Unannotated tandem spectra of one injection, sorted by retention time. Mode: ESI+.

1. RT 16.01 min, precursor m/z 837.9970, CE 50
443.7856;100, 584.1762;96

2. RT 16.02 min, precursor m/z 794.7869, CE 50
99.8729;71, 110.0722;100, 129.1016;83, 137.8768;86, 287.1875;83, 368.0584;80, 442.9814;80

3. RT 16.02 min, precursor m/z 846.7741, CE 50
553.3062;72, 654.3528;100, 681.1248;83

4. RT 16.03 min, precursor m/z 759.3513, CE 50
411.7975;56, 654.3572;100, 724.7175;74, 749.3955;58

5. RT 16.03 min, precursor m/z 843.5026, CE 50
462.5080;38, 553.3146;59, 654.3553;92, 655.3706;37, 762.4363;40, 767.4405;69, 768.6796;39, 813.4131;59, 843.4988;100

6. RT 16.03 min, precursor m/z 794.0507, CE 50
91.8698;89, 101.2960;80, 110.0710;100, 136.2666;87

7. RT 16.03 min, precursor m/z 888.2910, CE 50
110.0712;100, 120.0814;38, 129.1020;49, 136.0755;41, 240.1033;31, 381.9472;27, 409.2213;27, 528.0697;32, 565.7460;35

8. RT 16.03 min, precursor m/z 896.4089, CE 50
654.3562;100, 767.4479;85

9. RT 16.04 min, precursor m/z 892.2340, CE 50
439.1638;67, 535.3559;76, 654.3550;96, 749.4416;96, 767.4477;100, 865.2084;76

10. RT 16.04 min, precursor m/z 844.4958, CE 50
654.3665;100, 767.4374;89

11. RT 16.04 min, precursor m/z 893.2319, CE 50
474.2259;54, 479.9270;54, 654.3561;95, 767.4401;100, 768.4437;62, 772.4232;68, 791.4462;55, 834.4098;63, 885.2156;61

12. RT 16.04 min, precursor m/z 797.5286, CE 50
400.1655;28, 441.1919;21, 467.1890;38, 479.2801;22, 524.2472;27, 546.2622;22, 553.3120;52, 599.3191;22, 637.3312;49, 654.3564;100, 655.3599;40, 693.3911;24, 706.4146;29, 737.4061;22, 749.4434;30, 750.4318;26, 767.4376;81, 768.4479;42, 772.4252;41, 778.4122;21, 794.1652;24, 794.6235;25

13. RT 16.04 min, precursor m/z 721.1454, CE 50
425.5971;92, 636.3583;70, 654.3777;100

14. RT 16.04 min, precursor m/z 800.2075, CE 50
418.2174;74, 437.8037;77, 767.4323;100

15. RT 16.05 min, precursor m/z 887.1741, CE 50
110.0710;100, 120.0807;25, 129.1019;32, 226.9102;16

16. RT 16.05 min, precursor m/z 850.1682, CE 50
767.4528;100

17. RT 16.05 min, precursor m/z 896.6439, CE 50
488.5050;70, 654.3593;90, 655.3680;94, 768.4372;95, 822.4059;81, 889.7439;100

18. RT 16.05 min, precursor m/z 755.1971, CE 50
84.8621;56, 112.1644;69, 124.8530;55, 228.4216;100, 382.1982;75

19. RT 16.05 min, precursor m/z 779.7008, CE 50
400.2103;97, 562.0477;100

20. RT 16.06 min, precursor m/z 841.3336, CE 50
400.1622;22, 412.2199;20, 466.2772;20, 467.1886;31, 524.2486;26, 553.3088;35, 621.3444;23, 637.3287;27, 654.3568;100, 655.3625;24, 656.3682;22, 693.3802;28, 708.3684;21, 729.4122;24, 749.4420;34, 767.4390;90, 768.4435;37, 772.4260;27, 772.9279;25, 813.4101;22, 820.4838;21, 839.4382;19

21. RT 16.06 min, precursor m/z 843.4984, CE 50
484.2925;58, 560.4312;56, 654.3632;100, 660.3464;76, 768.4642;54

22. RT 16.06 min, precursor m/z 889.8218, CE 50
448.1407;53, 493.8769;46, 553.3015;61, 767.4417;100, 772.4216;68, 820.4873;57, 877.2196;53

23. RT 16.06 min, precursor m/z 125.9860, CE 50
48.0413;69, 84.9598;84, 108.0442;100

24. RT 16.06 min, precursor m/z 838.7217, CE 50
110.0714;100, 120.0807;52, 129.1017;35, 259.0379;27, 301.2115;26, 476.4104;27, 616.7471;27

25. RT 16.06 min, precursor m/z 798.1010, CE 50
592.4477;87, 610.8622;100, 652.3953;93

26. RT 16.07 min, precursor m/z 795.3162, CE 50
100.7733;70, 110.0711;100, 115.4836;60, 160.9541;49, 185.4136;56, 228.4210;77, 273.2397;58, 320.5962;51

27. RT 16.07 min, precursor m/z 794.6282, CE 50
90.7768;74, 96.4863;69, 129.1020;100, 132.2182;66, 215.3994;71, 459.9515;76, 511.0300;98

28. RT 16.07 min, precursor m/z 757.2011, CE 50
425.2301;63, 501.9933;49, 553.3118;82, 654.3617;100, 655.3505;46, 749.4487;74

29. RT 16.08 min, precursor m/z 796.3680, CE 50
553.3090;74, 614.3234;67, 654.3621;75, 767.4509;86, 794.0006;100

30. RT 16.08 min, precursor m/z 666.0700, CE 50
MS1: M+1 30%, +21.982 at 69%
87.9400;91, 88.0481;100, 127.0190;87, 161.0106;92, 177.8070;93, 186.1525;99, 193.9794;87, 232.2383;88, 348.0008;99, 360.8993;94, 372.9255;95, 394.3200;91, 405.0249;97, 430.7356;89, 430.8148;91, 483.6550;99, 494.2334;95, 516.1051;98, 529.6309;98, 545.1496;87, 633.5593;87, 655.5918;100

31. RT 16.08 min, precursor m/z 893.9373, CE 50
654.3564;100, 768.4544;71, 883.6441;91

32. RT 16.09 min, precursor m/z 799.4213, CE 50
400.1631;96, 554.2908;100, 593.2833;98, 654.3645;95

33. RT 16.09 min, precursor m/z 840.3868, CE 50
767.4468;100

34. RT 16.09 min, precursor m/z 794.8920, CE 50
86.0957;99, 110.0714;100, 141.7186;67

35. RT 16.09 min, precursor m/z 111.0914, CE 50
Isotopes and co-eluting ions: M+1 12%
70.0650;20, 111.0916;100

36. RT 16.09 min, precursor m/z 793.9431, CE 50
84.0810;88, 110.0714;100, 120.0808;96, 146.1130;80, 277.8354;72, 291.1507;79, 460.9678;78

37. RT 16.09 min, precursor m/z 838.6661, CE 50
110.0714;100, 120.0820;24, 129.1030;31, 131.9216;18, 227.0745;15, 559.1470;23, 590.0378;18

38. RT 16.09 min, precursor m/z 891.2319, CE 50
412.2187;23, 445.2084;28, 466.2771;23, 467.1854;36, 524.2479;24, 553.3099;56, 554.2874;31, 637.3285;31, 654.3559;100, 655.3642;27, 656.3704;23, 693.3905;25, 749.4498;34, 750.4243;27, 767.4387;96, 768.4474;30, 770.4207;27, 793.4137;25, 813.4292;26, 820.4891;49, 866.5219;44, 867.4999;28

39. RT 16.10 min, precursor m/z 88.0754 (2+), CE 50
41.8396;10, 41.8646;13, 43.0178;35, 70.0650;64, 71.0487;10, 88.0756;100, 120.9442;13, 154.4743;12

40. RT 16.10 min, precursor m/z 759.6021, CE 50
759.9164;100, 760.1024;80, 865.0657;76, 1389.6460;77

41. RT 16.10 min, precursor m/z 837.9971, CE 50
89.8284;32, 104.9453;34, 110.0714;100, 124.4282;33, 228.4303;58, 260.4579;32, 354.6131;32, 592.5203;31

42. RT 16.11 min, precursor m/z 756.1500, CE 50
84.0808;59, 86.0965;44, 90.6711;39, 110.0714;100

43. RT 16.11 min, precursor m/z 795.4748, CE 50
497.5795;100, 765.0485;93

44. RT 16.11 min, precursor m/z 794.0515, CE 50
94.0412;56, 110.0713;100, 114.9637;56, 120.0817;75, 210.8704;49

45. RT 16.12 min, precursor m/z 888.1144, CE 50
110.0715;100, 120.0813;45, 645.8223;25, 851.4112;24

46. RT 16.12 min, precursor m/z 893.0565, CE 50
471.2509;45, 553.3137;55, 654.3556;100, 767.4306;75, 768.4504;51, 888.3565;65

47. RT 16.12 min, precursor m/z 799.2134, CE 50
654.3518;100, 767.4329;90

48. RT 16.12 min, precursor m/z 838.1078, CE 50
110.0713;100, 116.0427;38, 343.1706;46, 622.9864;40

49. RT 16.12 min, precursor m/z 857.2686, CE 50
584.0685;99, 661.3918;100

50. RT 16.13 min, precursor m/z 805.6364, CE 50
804.9475;91, 805.6883;100, 834.1755;56, 2433.0334;76

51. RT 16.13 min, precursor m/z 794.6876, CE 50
94.0927;43, 110.0710;100, 253.1037;43, 357.3553;48

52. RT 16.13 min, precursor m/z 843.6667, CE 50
455.2150;27, 467.1797;31, 553.3082;48, 654.3581;64, 750.4220;47, 767.4419;100, 768.4481;38, 774.4170;39

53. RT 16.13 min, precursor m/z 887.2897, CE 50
428.8778;81, 596.5789;99, 754.4218;91, 805.5522;84, 814.3025;100

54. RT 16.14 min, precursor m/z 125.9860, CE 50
41.3180;38, 60.1816;42, 84.9598;74, 108.0446;100

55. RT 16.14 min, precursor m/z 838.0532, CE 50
97.9220;90, 110.0716;98, 112.0117;100, 120.0809;91, 140.8568;82, 147.0798;82, 700.4038;89

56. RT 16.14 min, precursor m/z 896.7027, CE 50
400.1645;71, 654.3554;100, 767.4485;90

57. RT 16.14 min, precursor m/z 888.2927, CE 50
110.0715;100, 120.0814;49, 121.1563;28, 147.8293;28, 232.0103;29, 261.0684;27, 335.0574;32, 427.0516;26, 433.4462;27

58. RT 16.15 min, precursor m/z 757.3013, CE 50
453.2080;32, 466.2794;26, 467.1920;34, 553.3057;57, 573.3010;28, 654.3583;100, 681.5644;26, 749.4559;32

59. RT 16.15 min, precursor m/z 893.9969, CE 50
577.3274;74, 654.3593;100, 866.4918;90

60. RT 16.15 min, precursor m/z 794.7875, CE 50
567.6070;100

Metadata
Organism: Homo sapiens (uninfected)
Mass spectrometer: Thermo Orbitrap Exploris 240
Time: 8 h
Health: uninfected
Treatment: vehicle (DMSO)
Material: red blood cells
Run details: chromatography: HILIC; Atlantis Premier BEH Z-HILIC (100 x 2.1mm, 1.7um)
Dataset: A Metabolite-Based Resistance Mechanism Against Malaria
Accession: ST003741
